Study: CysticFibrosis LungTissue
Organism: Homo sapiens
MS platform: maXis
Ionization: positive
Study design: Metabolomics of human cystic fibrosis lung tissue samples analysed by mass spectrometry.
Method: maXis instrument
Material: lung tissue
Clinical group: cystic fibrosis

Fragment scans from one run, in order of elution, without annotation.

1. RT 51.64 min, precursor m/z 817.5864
134.0931 ... 11
135.1024 ... 10
146.9815 ... 12
150.1277 ... 100
151.1318 ... 23
184.0775 ... 12
309.2177 ... 8
597.5078 ... 9
633.5112 ... 8
685.4319 ... 12
754.5269 ... 9
758.5256 ... 10
780.5720 ... 14
781.5300 ... 8
781.5717 ... 9
814.5609 ... 10
815.6285 ... 11
815.9953 ... 8

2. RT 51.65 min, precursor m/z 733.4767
125.0023 ... 5
184.0340 ... 6
184.0754 ... 100
185.0819 ... 9
551.3422 ... 6
590.5438 ... 6
597.4826 ... 7
661.5688 ... 8
663.4658 ... 8
664.5776 ... 6
665.4281 ... 6
700.4736 ... 10
700.9572 ... 7
708.1207 ... 6
722.5834 ... 6
730.5829 ... 6
731.4879 ... 20
731.5773 ... 7

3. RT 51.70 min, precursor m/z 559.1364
222.9182 ... 5
444.8915 ... 3
552.7906 ... 5
557.3569 ... 4
557.4163 ... 3
559.1301 ... 100

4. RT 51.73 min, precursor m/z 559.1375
240.9155 ... 6
556.3536 ... 6
557.3576 ... 9
557.4487 ... 5
559.1355 ... 100

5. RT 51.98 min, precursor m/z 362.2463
158.9671 ... 7
226.9551 ... 17
256.2680 ... 8
362.2436 ... 100

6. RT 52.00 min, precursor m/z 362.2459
158.9645 ... 12
226.9523 ... 11
280.6921 ... 4
331.1642 ... 5
362.2447 ... 100

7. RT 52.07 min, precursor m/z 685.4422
109.0993 ... 1
150.1343 ... 1
195.0918 ... 1
317.2159 ... 1
319.2243 ... 1
383.3184 ... 1
409.3336 ... 2
611.2504 ... 1
637.2085 ... 1
660.0687 ... 1
669.7266 ... 1
682.4469 ... 1
682.9860 ... 1
683.2401 ... 2
683.4284 ... 2
685.4359 ... 100

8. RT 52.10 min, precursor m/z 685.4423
109.1027 ... 1
317.2239 ... 1
319.2256 ... 3
384.3971 ... 1
431.3059 ... 2
431.3416 ... 1
437.3873 ... 1
614.3773 ... 2
616.5049 ... 1
637.2061 ... 1
683.2485 ... 4
683.3187 ... 1
683.4476 ... 2
683.7580 ... 1
683.9395 ... 2
685.4349 ... 100

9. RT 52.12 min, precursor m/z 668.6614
150.1101 ... 8
311.2963 ... 60
312.2998 ... 28
313.3002 ... 6
340.3636 ... 8
349.2336 ... 9
384.3843 ... 54
385.3887 ... 30
385.4405 ... 7
496.3530 ... 6
600.8897 ... 9
606.6472 ... 12
637.1828 ... 6
665.5351 ... 7
665.5881 ... 13
666.5062 ... 9
666.5443 ... 11
668.6549 ... 100

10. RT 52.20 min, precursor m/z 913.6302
146.9834 ... 55
249.1566 ... 58
575.4974 ... 55
597.4838 ... 36
598.4677 ... 39
653.4737 ... 30
721.4651 ... 67
722.4926 ... 35
780.5349 ... 100
781.5477 ... 49
782.5671 ... 62
883.0699 ... 39
909.5852 ... 41
909.7204 ... 35
910.0706 ... 41
910.6007 ... 49
910.6665 ... 32
910.7195 ... 37

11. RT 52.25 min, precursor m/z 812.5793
104.8939 ... 2
136.1101 ... 2
146.9816 ... 3
150.1283 ... 100
151.1292 ... 14
184.0722 ... 13
185.0791 ... 3
491.4257 ... 2
777.5447 ... 5
777.9879 ... 3
780.5256 ... 3
787.4603 ... 2
805.5436 ... 2
809.5926 ... 5
809.6367 ... 6
810.5650 ... 6
810.6088 ... 7
812.5886 ... 5

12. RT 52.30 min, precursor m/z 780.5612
146.9843 ... 49
184.0738 ... 20
239.2431 ... 9
465.2316 ... 8
466.2428 ... 6
575.5007 ... 17
576.5046 ... 7
577.5240 ... 8
578.5038 ... 8
597.4808 ... 24
598.4852 ... 11
599.4926 ... 13
721.4748 ... 9
722.5015 ... 9
777.5245 ... 8
778.0112 ... 8
778.5063 ... 9
780.5508 ... 100

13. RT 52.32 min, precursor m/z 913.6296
146.9863 ... 10
249.1442 ... 8
597.4938 ... 12
721.4713 ... 10
723.5048 ... 8
755.5514 ... 9
780.5477 ... 22
782.5765 ... 11
844.0538 ... 7
848.5057 ... 8
848.5524 ... 11
909.6942 ... 10
909.7388 ... 8
910.0641 ... 12
910.5892 ... 15
911.0986 ... 9
911.7018 ... 13
913.6219 ... 100

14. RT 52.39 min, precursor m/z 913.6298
146.9812 ... 37
158.9665 ... 24
226.9635 ... 31
249.1563 ... 35
254.1654 ... 24
597.4699 ... 31
721.4836 ... 32
722.4733 ... 36
780.5684 ... 81
781.5695 ... 100
782.5636 ... 67
848.5326 ... 31
882.9990 ... 32
909.5514 ... 24
910.0722 ... 39
910.7322 ... 35
911.1087 ... 25
912.0709 ... 24

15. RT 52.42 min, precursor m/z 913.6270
146.9822 ... 13
249.1635 ... 7
597.4855 ... 14
598.4684 ... 6
598.5016 ... 6
721.4561 ... 8
722.4814 ... 9
757.5990 ... 5
778.5077 ... 6
780.5391 ... 16
781.5570 ... 16
784.6381 ... 6
848.5184 ... 11
872.6593 ... 6
883.1030 ... 7
910.0905 ... 8
911.6983 ... 6
913.6279 ... 100

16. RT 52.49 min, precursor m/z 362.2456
158.9632 ... 8
226.9482 ... 11
227.9477 ... 8
362.2451 ... 100

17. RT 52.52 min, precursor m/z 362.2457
90.9813 ... 12
158.9639 ... 10
226.9526 ... 17
360.3278 ... 8
362.2442 ... 100

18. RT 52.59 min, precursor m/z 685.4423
109.0966 ... 2
317.1999 ... 3
319.2245 ... 4
409.3220 ... 2
467.4193 ... 2
577.5137 ... 3
617.5228 ... 2
637.1761 ... 5
643.3992 ... 3
655.2375 ... 2
682.5461 ... 2
683.2196 ... 3
683.4517 ... 2
683.5047 ... 3
683.6733 ... 2
683.7578 ... 3
685.4406 ... 100

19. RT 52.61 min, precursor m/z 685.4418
184.0694 ... 4
240.9182 ... 2
317.1935 ... 3
319.2374 ... 4
320.2332 ... 3
383.3304 ... 3
409.3478 ... 5
577.5054 ... 2
615.5064 ... 2
617.5084 ... 2
676.6614 ... 2
683.2495 ... 3
685.4340 ... 100

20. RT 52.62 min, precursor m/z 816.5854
150.1268 ... 100
151.1284 ... 11
152.1329 ... 10
184.0731 ... 8
474.8047 ... 7
721.4448 ... 5
728.9985 ... 8
780.5276 ... 7
781.5441 ... 6
813.0215 ... 11
813.5106 ... 6
813.5988 ... 5
813.6445 ... 8
814.0166 ... 9
814.5601 ... 8
814.6406 ... 6
814.7206 ... 7
816.5936 ... 14

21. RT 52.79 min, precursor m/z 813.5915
135.1046 ... 10
146.9825 ... 5
147.0895 ... 9
150.1280 ... 100
151.1308 ... 20
164.0056 ... 4
184.0728 ... 15
185.0779 ... 4
235.1097 ... 6
529.3430 ... 4
780.5402 ... 9
809.5724 ... 9
809.6069 ... 9
810.6209 ... 12
811.4354 ... 4
811.6105 ... 14
811.6507 ... 16

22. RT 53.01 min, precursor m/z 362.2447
151.0270 ... 8
158.9663 ... 5
226.9541 ... 15
360.3232 ... 9
362.2428 ... 100

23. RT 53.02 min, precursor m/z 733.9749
135.0850 ... 8
184.0742 ... 100
185.0732 ... 5
573.4893 ... 5
589.5272 ... 11
665.5737 ... 8
667.4824 ... 6
667.5317 ... 8
730.4867 ... 5
730.5627 ... 15
731.4607 ... 13
731.5544 ... 13
731.5894 ... 17
731.6660 ... 8
731.8073 ... 9
732.3757 ... 6
733.9704 ... 27

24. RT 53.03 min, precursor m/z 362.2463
158.9657 ... 5
201.8915 ... 6
222.1908 ... 6
226.9520 ... 17
268.1484 ... 5
360.3073 ... 3
362.2438 ... 100

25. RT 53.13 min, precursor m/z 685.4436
150.1328 ... 7
168.0145 ... 3
239.2366 ... 3
319.2254 ... 11
338.2002 ... 2
383.3170 ... 3
431.3219 ... 2
547.4467 ... 3
617.5162 ... 3
637.2092 ... 6
638.2808 ... 3
683.2202 ... 5
683.4530 ... 2
685.4372 ... 100

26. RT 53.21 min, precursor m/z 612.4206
135.0036 ... 23
135.0246 ... 29
200.9578 ... 27
226.9578 ... 46
245.1373 ... 30
311.2975 ... 36
578.3537 ... 37
578.8871 ... 37
598.9080 ... 25
609.3443 ... 97
610.3405 ... 100
610.6326 ... 31

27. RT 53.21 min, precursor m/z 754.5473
124.9994 ... 6
133.0992 ... 6
147.9857 ... 6
184.0742 ... 100
185.0674 ... 9
307.3084 ... 5
361.2665 ... 21
362.2823 ... 9
364.2396 ... 6
611.5432 ... 8
730.8217 ... 6
750.4722 ... 6
751.5009 ... 13
751.9976 ... 5
752.0742 ... 8
752.5311 ... 14
752.5613 ... 27
754.5366 ... 17

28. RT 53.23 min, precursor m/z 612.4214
135.0025 ... 47
172.1108 ... 35
270.9670 ... 24
326.3573 ... 30
341.3578 ... 24
425.3033 ... 33
557.3538 ... 33
576.3943 ... 34
578.3704 ... 66
609.3355 ... 100
610.3420 ... 97
610.5244 ... 25
610.6442 ... 33

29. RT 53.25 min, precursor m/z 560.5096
150.1407 ... 91
158.9612 ... 94
222.9131 ... 100
240.9191 ... 63
262.3296 ... 89
557.4127 ... 66

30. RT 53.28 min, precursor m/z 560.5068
172.1162 ... 12
240.9181 ... 16
312.8811 ... 12
560.5024 ... 100

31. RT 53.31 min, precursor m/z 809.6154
135.1055 ... 8
146.9799 ... 20
150.1274 ... 100
151.1323 ... 22
184.0741 ... 34
192.1287 ... 6
516.3892 ... 7
577.5438 ... 9
603.5437 ... 6
604.5258 ... 8
606.9185 ... 6
625.5209 ... 7
626.5303 ... 8
780.5806 ... 6
806.5065 ... 5
806.5726 ... 13
807.4868 ... 10
807.5730 ... 8

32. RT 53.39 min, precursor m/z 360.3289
158.9674 ... 27
226.9487 ... 13
360.3261 ... 100

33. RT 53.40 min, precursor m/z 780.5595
146.9818 ... 73
184.0757 ... 13
575.5069 ... 35
576.4963 ... 10
577.5013 ... 18
597.4893 ... 20
598.4861 ... 11
599.4944 ... 12
600.4953 ... 12
722.4824 ... 13
723.4846 ... 10
761.2330 ... 7
776.5082 ... 7
777.5030 ... 10
777.5610 ... 7
778.5226 ... 8
778.5921 ... 9
780.5529 ... 100

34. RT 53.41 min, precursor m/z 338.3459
88.0747 ... 7
100.0741 ... 5
123.1201 ... 5
125.1297 ... 5
127.1564 ... 8
128.1045 ... 6
136.1286 ... 7
137.1558 ... 7
149.1274 ... 6
163.1451 ... 6
254.2423 ... 9
270.9761 ... 5
303.2194 ... 8
303.3134 ... 16
321.3195 ... 25
322.2528 ... 6
322.3170 ... 8
338.3423 ... 100

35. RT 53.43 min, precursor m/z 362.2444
158.9587 ... 11
226.9547 ... 7
360.3191 ... 28
362.2416 ... 100

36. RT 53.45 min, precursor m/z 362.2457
158.9659 ... 14
226.9489 ... 15
226.9924 ... 5
340.8858 ... 6
360.3283 ... 19
362.2416 ... 100

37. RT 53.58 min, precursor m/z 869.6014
529.2758 ... 34
739.4709 ... 31
740.5486 ... 34
798.6481 ... 46
838.5643 ... 51
839.0707 ... 32
839.5797 ... 33
865.5544 ... 100
865.6809 ... 66
866.0455 ... 98
866.4993 ... 39
866.5543 ... 84
866.7008 ... 35
866.8134 ... 54
867.0548 ... 53
867.5624 ... 77
867.6984 ... 42
868.0698 ... 44

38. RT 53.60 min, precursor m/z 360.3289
158.9728 ... 100
226.9483 ... 71
301.2131 ... 73
344.2411 ... 96

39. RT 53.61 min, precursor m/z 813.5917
135.1070 ... 4
150.1289 ... 100
184.0751 ... 11
184.1103 ... 7
185.0729 ... 4
606.5430 ... 8
633.5565 ... 5
741.6157 ... 5
742.5895 ... 5
757.5046 ... 5
781.5579 ... 4
782.5667 ... 6
809.6313 ... 5
809.6899 ... 5
810.6252 ... 12
811.6003 ... 15
811.6504 ... 11
811.9978 ... 6

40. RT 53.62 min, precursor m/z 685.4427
265.2550 ... 4
317.2131 ... 4
319.2146 ... 2
384.3304 ... 4
405.2158 ... 2
409.3181 ... 7
430.7260 ... 3
467.4062 ... 2
599.4915 ... 2
611.2068 ... 3
615.5052 ... 3
637.2025 ... 2
682.5579 ... 3
683.2259 ... 5
683.4121 ... 2
685.4341 ... 100

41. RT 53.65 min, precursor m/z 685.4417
183.1810 ... 49
313.2751 ... 58
319.2161 ... 50
320.2329 ... 39
410.3268 ... 55
569.3596 ... 60
616.5779 ... 50
637.2095 ... 45
683.2333 ... 37
683.3996 ... 51
683.4354 ... 100
683.4969 ... 55
683.7945 ... 47

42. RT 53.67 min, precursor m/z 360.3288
226.9471 ... 23
308.1487 ... 32
340.3544 ... 24
358.3573 ... 39
360.3264 ... 100

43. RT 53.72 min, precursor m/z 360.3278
158.9679 ... 47
344.2414 ... 28
358.2726 ... 22
358.3713 ... 30
360.3232 ... 100

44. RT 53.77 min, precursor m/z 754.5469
109.0013 ... 8
146.9816 ... 25
166.0588 ... 10
184.0725 ... 100
361.2708 ... 15
392.2908 ... 11
396.2405 ... 8
475.3334 ... 9
549.5038 ... 12
550.4796 ... 9
551.4999 ... 9
571.4725 ... 17
611.5398 ... 8
627.3420 ... 8
687.5485 ... 9
751.4932 ... 9
752.0128 ... 19
752.5395 ... 14

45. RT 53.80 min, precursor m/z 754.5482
125.0018 ... 5
135.1237 ... 5
146.9801 ... 15
184.0745 ... 100
294.3211 ... 5
307.3022 ... 5
501.3518 ... 4
549.4954 ... 5
550.4838 ... 4
571.4655 ... 8
572.4818 ... 4
687.5541 ... 4
751.4776 ... 5
751.5259 ... 5
751.5930 ... 5
751.9951 ... 5
752.5135 ... 5
752.5562 ... 7

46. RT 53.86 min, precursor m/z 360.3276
149.0243 ... 27
158.9639 ... 100
159.9643 ... 19
226.9516 ... 73
301.2122 ... 28
358.1307 ... 20
358.3487 ... 24
360.3258 ... 87

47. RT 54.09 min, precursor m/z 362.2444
158.9645 ... 20
159.9764 ... 5
226.9529 ... 12
295.6809 ... 7
360.3206 ... 10
362.2433 ... 100

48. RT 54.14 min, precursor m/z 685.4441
166.1289 ... 88
266.2448 ... 84
327.2285 ... 100
327.2573 ... 99
409.3373 ... 100
577.5331 ... 67
617.5361 ... 58
619.4124 ... 55
619.5302 ... 65
620.5161 ... 88
664.7962 ... 84
682.5543 ... 100
683.2421 ... 94
683.5085 ... 80

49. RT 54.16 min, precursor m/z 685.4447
183.1700 ... 3
317.2054 ... 2
319.2233 ... 3
327.2210 ... 6
328.2358 ... 3
383.3016 ... 4
383.3275 ... 4
408.7587 ... 6
409.3200 ... 3
431.3069 ... 4
463.1960 ... 3
548.1801 ... 4
577.5385 ... 4
619.5255 ... 3
662.3693 ... 3
683.2463 ... 6
683.6517 ... 6
685.4351 ... 100

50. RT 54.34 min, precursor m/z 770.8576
107.0891 ... 9
158.9633 ... 36
175.9461 ... 8
184.0712 ... 10
226.9500 ... 100
362.9129 ... 23
430.9120 ... 21
498.9027 ... 23
566.8864 ... 16
633.0527 ... 8
634.8708 ... 25
702.8355 ... 9
702.8712 ... 10
727.4700 ... 8
731.5270 ... 8
767.5368 ... 8
767.7032 ... 9
768.5819 ... 11

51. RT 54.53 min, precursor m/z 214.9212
84.9602 ... 6
96.9277 ... 15
100.9160 ... 6
112.9236 ... 11
125.9839 ... 14
140.9172 ... 100
158.9268 ... 81
164.9269 ... 6
170.9266 ... 8
176.9376 ... 8
178.9418 ... 7
182.9343 ... 7
186.9200 ... 23
193.9425 ... 8
194.9078 ... 7
212.9141 ... 6
213.1171 ... 6
214.9172 ... 37

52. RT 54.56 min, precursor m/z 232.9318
140.9185 ... 39
158.9287 ... 52
170.9275 ... 31
172.9380 ... 14
176.9010 ... 12
176.9362 ... 17
186.9216 ... 16
190.9458 ... 25
191.9388 ... 11
196.9167 ... 12
198.9326 ... 11
208.9562 ... 13
212.9206 ... 24
214.9173 ... 100
215.9203 ... 11
221.9301 ... 13
223.9284 ... 11
226.9635 ... 17

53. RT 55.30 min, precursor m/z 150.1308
89.9713 ... 8
106.9610 ... 17
107.0039 ... 8
110.9790 ... 6
115.9600 ... 7
115.9745 ... 10
116.9310 ... 9
116.9874 ... 7
120.0852 ... 9
122.0264 ... 8
124.9677 ... 6
125.9921 ... 8
130.0143 ... 12
133.9849 ... 8
134.0963 ... 15
134.9426 ... 14
135.1048 ... 100
150.1281 ... 56

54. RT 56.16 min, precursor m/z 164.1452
88.9547 ... 11
101.1071 ... 6
106.9657 ... 10
116.9694 ... 6
120.0820 ... 14
121.0868 ... 9
124.9706 ... 9
133.1026 ... 6
134.0967 ... 60
135.1037 ... 74
136.1047 ... 7
136.9535 ... 6
146.0952 ... 10
147.9616 ... 6
148.1175 ... 21
149.1222 ... 55
150.1216 ... 9
164.1445 ... 100

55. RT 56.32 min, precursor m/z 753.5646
146.9779 ... 6
184.0733 ... 100
189.1662 ... 10
392.2874 ... 5
439.2020 ... 6
493.2640 ... 7
549.4879 ... 5
749.5041 ... 5

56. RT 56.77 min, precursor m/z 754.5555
125.0037 ... 6
146.9776 ... 7
184.0740 ... 100
185.0887 ... 3
362.2671 ... 3
392.2975 ... 4
568.2931 ... 4
571.4730 ... 3
610.5799 ... 4
661.0992 ... 4
752.5507 ... 5
752.5807 ... 4

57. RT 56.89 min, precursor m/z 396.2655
125.0051 ... 7
162.9521 ... 8
163.0098 ... 6
181.0291 ... 7
212.9182 ... 7
295.1994 ... 17
313.1936 ... 12
319.1956 ... 100
320.2002 ... 23
321.2131 ... 9
337.2087 ... 42
339.2289 ... 11
343.1830 ... 8
355.2107 ... 6
367.1991 ... 6
378.7693 ... 7
379.2516 ... 7
393.7505 ... 8

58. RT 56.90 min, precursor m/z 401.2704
124.9977 ... 11
163.0174 ... 16
281.2191 ... 9
295.1947 ... 18
319.1955 ... 100
320.1984 ... 27
321.2068 ... 40
322.2103 ... 16
331.2215 ... 12
337.2045 ... 55
338.2094 ... 20
339.2213 ... 26
341.2780 ... 16
350.2720 ... 12
350.7822 ... 10
398.7662 ... 29
399.2645 ... 29
399.7675 ... 37

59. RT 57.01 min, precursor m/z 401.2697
124.9973 ... 15
163.0182 ... 13
295.1953 ... 27
299.2210 ... 10
319.1946 ... 100
320.1941 ... 28
321.2077 ... 53
331.2243 ... 17
337.2048 ... 63
338.2130 ... 19
339.2269 ... 23
350.2779 ... 21
351.2849 ... 10
357.2260 ... 9
398.7644 ... 25
399.2628 ... 41
399.7685 ... 28
401.2656 ... 15

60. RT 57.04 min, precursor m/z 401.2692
125.0047 ... 23
163.0189 ... 24
184.0756 ... 13
293.1819 ... 14
295.1985 ... 16
313.2035 ... 17
319.1960 ... 95
320.1983 ... 42
321.2078 ... 53
331.2131 ... 18
337.2075 ... 100
338.2044 ... 19
339.2161 ... 40
341.2411 ... 12
373.2785 ... 18
398.7585 ... 49
399.2671 ... 40
399.7628 ... 16

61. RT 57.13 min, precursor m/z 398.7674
125.0038 ... 11
162.9479 ... 9
163.0183 ... 31
181.0272 ... 12
295.1964 ... 36
313.2061 ... 16
317.1913 ... 11
319.1977 ... 100
320.1988 ... 38
321.2067 ... 27
322.2103 ... 15
323.1773 ... 15
337.2065 ... 92
338.2149 ... 25
339.2187 ... 21
340.2149 ... 12
357.2294 ... 9
398.7625 ... 73

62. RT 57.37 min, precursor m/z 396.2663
162.9487 ... 12
163.0161 ... 10
181.0237 ... 8
214.9104 ... 10
293.1848 ... 17
295.1963 ... 16
296.1979 ... 8
311.1954 ... 9
317.1859 ... 9
319.1976 ... 100
320.2061 ... 9
321.2109 ... 16
337.2047 ... 58
338.2091 ... 24
339.2122 ... 11
343.1953 ... 16
378.7539 ... 9
393.7458 ... 16
